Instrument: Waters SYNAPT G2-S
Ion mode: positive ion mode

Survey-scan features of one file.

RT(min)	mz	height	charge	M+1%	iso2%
13.97	182.060	2.1e2	-	-	-
13.97	261.922	2.0e2	-	-	-
13.97	129.955	1.8e2	-	-	-
14.03	322.888	9.0e2	-	-	-
14.03	234.862	5.8e2	-	-	-
14.03	193.946	4.4e2	-	-	-
14.03	289.918	3.1e2	-	-	-
14.03	219.928	3.1e2	-	-	-
14.03	127.970	3.0e2	-	-	-
14.03	171.989	2.8e2	-	-	-
14.03	223.207	2.8e2	-	-	-
14.03	326.866	2.3e2	-	-	-
14.03	170.981	2.1e2	-	-	-
14.03	195.930	1.9e2	-	-	-
14.03	293.895	1.7e2	-	-	-
14.03	309.864	1.6e2	-	-	-
14.09	227.884	4.3e2	-	-	-
14.09	124.976	4.1e2	-	-	-
14.09	290.911	3.1e2	-	-	-
14.09	192.937	3.0e2	-	-	-
14.09	173.972	2.0e2	-	-	-
14.09	267.873	1.7e2	-	-	-
14.17	226.156	3.8e2	-	-	-
14.17	275.883	3.2e2	-	-	-
14.17	273.890	2.7e2	-	-	-
14.17	205.961	2.3e2	-	-	-
14.17	156.964	1.5e2	-	-	-
14.22	445.803	2.8e2	-	-	-
14.22	185.927	2.7e2	-	-	-
14.22	210.931	2.3e2	-	-	-
14.22	294.895	2.2e2	-	-	-
14.22	282.277	1.9e2	-	-	-
14.22	220.905	1.7e2	-	-	-
14.22	386.838	1.7e2	-	-	-
14.30	211.938	4.8e2	-	-	-
14.30	367.830	4.1e2	-	-	-
14.30	192.928	3.3e2	-	-	-
14.30	184.941	2.9e2	-	-	-
14.30	127.967	2.9e2	-	-	-
14.30	343.892	2.2e2	-	-	-
